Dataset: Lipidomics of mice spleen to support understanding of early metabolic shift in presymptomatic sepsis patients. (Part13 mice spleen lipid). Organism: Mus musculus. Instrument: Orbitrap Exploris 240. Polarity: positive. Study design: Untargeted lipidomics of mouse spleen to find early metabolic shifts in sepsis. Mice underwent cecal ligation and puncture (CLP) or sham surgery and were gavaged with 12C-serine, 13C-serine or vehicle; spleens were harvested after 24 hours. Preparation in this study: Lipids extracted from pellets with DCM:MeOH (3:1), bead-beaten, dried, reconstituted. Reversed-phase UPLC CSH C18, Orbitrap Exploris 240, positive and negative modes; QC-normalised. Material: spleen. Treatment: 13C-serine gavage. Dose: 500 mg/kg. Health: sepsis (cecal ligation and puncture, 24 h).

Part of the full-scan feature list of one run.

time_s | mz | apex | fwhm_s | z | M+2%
67 | 442.353 | 7.3e5 | 5 | - | -
67 | 303.232 | 5.6e5 | 4 | 1 | -
67 | 426.277 | 5.4e5 | 3 | - | -
67 | 424.342 | 1.6e6 | 4 | 1 | -
67 | 732.547 | 9.4e5 | 5 | 1 | -
67 | 335.133 | 4.7e5 | 5 | - | -
67 | 478.293 | 4.7e5 | 6 | 1 | -
68 | 410.348 | 2.1e6 | 5 | 1 | -
68 | 291.253 | 7.3e5 | 4 | - | -
68 | 393.321 | 5.2e5 | 5 | 1 | -
68 | 528.308 | 5.1e5 | 3 | 1 | -
68 | 384.347 | 2.9e5 | 3 | - | -
69 | 530.288 | 3.7e6 | 4 | 1 | 6
69 | 688.521 | 1.1e6 | 6 | 1 | -
69 | 482.369 | 2.6e6 | 4 | 1 | -
69 | 349.295 | 1.3e6 | 5 | 1 | -
69 | 644.494 | 1.2e6 | 5 | 1 | 6
69 | 366.321 | 6.5e5 | 5 | 1 | -
69 | 482.324 | 4.4e5 | 4 | 1 | -
70 | 355.284 | 9.0e5 | 11 | - | -
70 | 418.353 | 7.3e5 | 4 | 1 | -
70 | 395.277 | 4.7e5 | 7 | 1 | -
70 | 394.352 | 3.0e5 | 6 | 1 | -
71 | 438.343 | 1.5e6 | 4 | 1 | -
71 | 546.356 | 1.4e6 | 4 | 1 | 7
71 | 600.468 | 1.1e6 | 6 | 1 | 7
71 | 305.269 | 7.8e5 | 5 | 1 | -
71 | 556.304 | 4.2e5 | 3 | 1 | -
72 | 556.442 | 1.1e6 | 6 | 1 | 7
72 | 366.337 | 4.0e5 | 3 | - | -
72 | 377.290 | 3.9e5 | 3 | 1 | -
72 | 394.316 | 3.8e5 | 4 | 1 | -
74 | 512.416 | 1.1e6 | 7 | 1 | 6
74 | 521.118 | 2.9e5 | 5 | 1 | 28
75 | 282.279 | 2.4e6 | 4 | 1 | 9
75 | 300.290 | 1.5e6 | 4 | 1 | 7
75 | 415.073 | 4.1e5 | 3 | 1 | 23
75 | 468.389 | 9.9e5 | 6 | 1 | -
75 | 359.125 | 4.0e5 | 6 | 1 | -
75 | 776.573 | 3.3e5 | 4 | 1 | -
75 | 746.563 | 2.9e5 | 9 | 1 | -
76 | 702.536 | 3.7e5 | 9 | 1 | -
76 | 923.571 | 2.8e5 | 13 | 1 | -
77 | 732.547 | 5.0e5 | 5 | 1 | -
77 | 284.331 | 1.7e6 | 4 | 1 | -
77 | 341.248 | 8.9e5 | 4 | 1 | -
77 | 424.363 | 7.5e5 | 8 | 1 | -
77 | 475.297 | 4.6e5 | 5 | - | -
77 | 381.240 | 4.6e5 | 4 | 1 | -
77 | 616.050 | 3.4e5 | 13 | 3 | -
77 | 404.316 | 3.2e5 | 4 | 1 | -
78 | 548.386 | 7.6e5 | 5 | 1 | -
78 | 688.521 | 7.5e5 | 4 | 1 | 10
78 | 492.324 | 3.7e5 | 5 | 1 | -
78 | 924.073 | 3.4e5 | 12 | 1 | -
79 | 572.371 | 1.8e6 | 5 | 1 | 7
79 | 658.510 | 4.8e5 | 9 | 1 | -
79 | 293.248 | 3.6e5 | 5 | 1 | -
79 | 644.494 | 1.1e6 | 5 | 1 | 11
79 | 363.311 | 4.2e5 | 7 | 1 | -
79 | 380.337 | 3.0e5 | 6 | 1 | -
81 | 600.468 | 1.5e6 | 4 | 1 | 9
81 | 570.458 | 5.7e5 | 11 | - | -
81 | 482.136 | 3.5e5 | 3 | 1 | 23
81 | 447.099 | 3.3e5 | 3 | 1 | 19
81 | 431.105 | 2.9e5 | 3 | 1 | -
81 | 518.322 | 7.9e5 | 4 | 1 | -
81 | 302.305 | 7.2e5 | 3 | 1 | -
81 | 580.292 | 3.5e5 | 4 | 1 | -
81 | 466.141 | 2.9e5 | 3 | 1 | 22
82 | 357.240 | 2.2e6 | 3 | 1 | -
82 | 285.221 | 1.1e6 | 4 | 1 | -
82 | 380.316 | 8.6e5 | 3 | 1 | 11
82 | 373.214 | 5.9e5 | 3 | 1 | -
82 | 476.373 | 5.4e5 | 4 | 1 | -
82 | 267.211 | 4.1e5 | 3 | - | -
82 | 394.332 | 2.8e5 | 3 | - | -
83 | 556.442 | 2.0e6 | 5 | 1 | -
83 | 286.310 | 9.9e5 | 4 | - | -
83 | 530.324 | 7.8e5 | 3 | 1 | -
83 | 319.284 | 3.4e5 | 5 | 1 | -
83 | 594.377 | 2.9e5 | 3 | - | -
83 | 449.079 | 9.8e5 | 4 | 1 | -
83 | 431.069 | 7.2e5 | 5 | - | -
83 | 251.047 | 3.1e5 | 2 | - | -
84 | 402.358 | 1.2e6 | 3 | - | -
84 | 526.431 | 6.3e5 | 10 | - | -
85 | 512.416 | 2.7e6 | 4 | 1 | -
85 | 270.315 | 1.2e6 | 3 | - | -
85 | 219.174 | 7.3e5 | 4 | - | -
85 | 454.293 | 2.2e6 | 4 | - | -
85 | 341.108 | 1.8e6 | 4 | - | -
85 | 375.095 | 1.6e6 | 4 | - | -
85 | 226.042 | 1.5e6 | 5 | - | -
85 | 283.030 | 1.3e6 | 5 | - | -
85 | 552.196 | 9.3e5 | 5 | - | -
85 | 227.451 | 9.1e5 | 4 | - | -
85 | 482.405 | 8.3e5 | 8 | - | -
85 | 228.022 | 7.7e5 | 3 | - | -
85 | 360.362 | 4.3e5 | 5 | - | -
86 | 227.022 | 3.5e6 | 4 | - | -
86 | 207.033 | 3.2e6 | 4 | - | -
86 | 248.059 | 3.2e6 | 5 | - | -
86 | 494.173 | 3.0e6 | 5 | 1 | 27
86 | 203.086 | 2.7e6 | 4 | - | -
86 | 449.115 | 2.2e6 | 5 | 1 | -
86 | 322.077 | 1.7e6 | 4 | - | -
86 | 528.393 | 1.5e6 | 5 | - | -
86 | 250.038 | 1.3e6 | 4 | - | -
86 | 241.074 | 1.3e6 | 4 | - | -
86 | 462.147 | 1.2e6 | 4 | - | -
86 | 227.040 | 1.2e6 | 5 | - | -
86 | 285.009 | 7.1e5 | 4 | - | -
86 | 623.064 | 6.7e5 | 5 | - | -
86 | 342.337 | 6.3e5 | 5 | - | -
86 | 359.028 | 5.9e5 | 5 | - | -
86 | 209.102 | 4.7e5 | 3 | - | -
87 | 468.389 | 3.1e6 | 5 | 1 | -
87 | 256.300 | 2.6e6 | 5 | - | -
87 | 576.332 | 1.0e6 | 4 | - | -
87 | 229.001 | 1.0e6 | 4 | - | -
87 | 558.319 | 6.6e5 | 4 | - | -
87 | 267.036 | 6.0e5 | 5 | - | -
87 | 548.301 | 2.4e6 | 5 | 1 | -
87 | 438.379 | 5.3e5 | 12 | - | -
87 | 357.300 | 4.9e5 | 3 | - | -
88 | 636.424 | 5.0e5 | 5 | - | -
89 | 424.363 | 2.5e6 | 4 | 1 | -
89 | 487.352 | 1.1e6 | 4 | 1 | -
89 | 344.316 | 3.5e5 | 3 | - | -
89 | 452.394 | 2.9e5 | 3 | - | -
90 | 480.309 | 1.3e6 | 4 | 1 | -
90 | 452.374 | 1.2e6 | 4 | 1 | -
90 | 368.316 | 3.1e5 | 5 | - | -
90 | 380.337 | 1.3e6 | 4 | 1 | -
90 | 368.352 | 6.2e5 | 4 | 1 | -
90 | 436.400 | 4.8e5 | 4 | 1 | -
90 | 287.158 | 2.9e5 | 4 | - | -
91 | 363.311 | 2.0e6 | 4 | 1 | 4
91 | 523.097 | 1.8e6 | 4 | 1 | 35
91 | 548.371 | 9.0e5 | 5 | 1 | -
91 | 352.321 | 6.5e5 | 5 | 1 | -
91 | 686.574 | 4.5e5 | 3 | - | -
91 | 387.205 | 4.1e5 | 3 | - | -
91 | 431.068 | 4.0e5 | 5 | 1 | 31
91 | 324.290 | 3.4e5 | 3 | 1 | -
92 | 540.124 | 1.3e6 | 4 | 1 | 32
92 | 568.155 | 7.2e5 | 3 | 1 | 29
92 | 505.087 | 6.3e5 | 5 | 1 | 25
92 | 344.352 | 6.0e5 | 5 | - | -
92 | 480.344 | 5.9e5 | 5 | 1 | -
92 | 319.264 | 5.8e5 | 4 | 1 | -
92 | 425.410 | 2.9e5 | 5 | 1 | -
93 | 412.379 | 8.1e5 | 4 | 1 | -
94 | 319.284 | 1.5e6 | 4 | 1 | -
94 | 336.311 | 4.8e5 | 4 | 1 | -
94 | 392.374 | 3.2e5 | 4 | 1 | -
94 | 333.300 | 3.0e5 | 9 | 1 | -
94 | 654.332 | 2.5e6 | 4 | 1 | 9
94 | 710.395 | 1.4e6 | 4 | 1 | 11
94 | 637.306 | 8.1e5 | 3 | 1 | 7
94 | 373.080 | 5.9e5 | 4 | 1 | 19
94 | 414.358 | 3.3e5 | 5 | 1 | -
95 | 682.363 | 6.7e5 | 4 | 1 | 9
96 | 482.361 | 6.8e5 | 5 | 1 | -
96 | 510.356 | 6.6e5 | 5 | 1 | -
97 | 438.298 | 1.5e6 | 5 | 1 | 4
100 | 508.376 | 9.0e5 | 5 | 1 | 4
100 | 532.421 | 6.0e5 | 4 | 1 | 8
100 | 441.321 | 5.2e5 | 4 | 1 | -
100 | 504.390 | 4.1e5 | 5 | 1 | 7
100 | 481.314 | 4.1e5 | 4 | 1 | -
100 | 476.358 | 3.7e5 | 4 | 1 | -
100 | 381.300 | 3.6e5 | 4 | 1 | -
102 | 464.314 | 6.0e5 | 5 | 1 | -
102 | 219.174 | 3.1e5 | 9 | - | -
103 | 523.097 | 6.7e5 | 7 | 1 | 35
103 | 568.156 | 4.4e5 | 4 | 1 | 30
104 | 345.279 | 1.3e6 | 5 | 1 | 4
104 | 505.087 | 7.6e5 | 5 | 1 | 30
104 | 540.124 | 5.3e5 | 5 | 1 | 35
104 | 650.439 | 3.7e5 | 12 | 1 | 10
104 | 429.089 | 3.0e5 | 9 | 1 | 25
104 | 385.271 | 3.7e5 | 5 | 1 | -
104 | 344.316 | 3.1e5 | 4 | 1 | -
105 | 462.313 | 6.6e5 | 4 | 1 | -
108 | 402.394 | 3.0e5 | 4 | 1 | -
108 | 464.410 | 3.5e5 | 4 | 1 | -
109 | 354.337 | 7.5e5 | 7 | 1 | -
109 | 369.200 | 6.7e5 | 4 | 1 | -
109 | 556.155 | 2.9e5 | 5 | 1 | 28
110 | 382.368 | 3.2e6 | 3 | 1 | 4
110 | 521.118 | 7.4e5 | 4 | 1 | 30
110 | 974.662 | 3.1e5 | 4 | 1 | 11
110 | 496.348 | 3.1e5 | 3 | 2 | -
110 | 427.426 | 2.7e5 | 7 | 1 | -
110 | 300.290 | 5.4e5 | 4 | 1 | -
110 | 584.187 | 2.8e5 | 5 | 1 | 30
111 | 930.636 | 6.2e5 | 5 | 1 | 15
111 | 370.332 | 3.7e5 | 9 | 1 | -
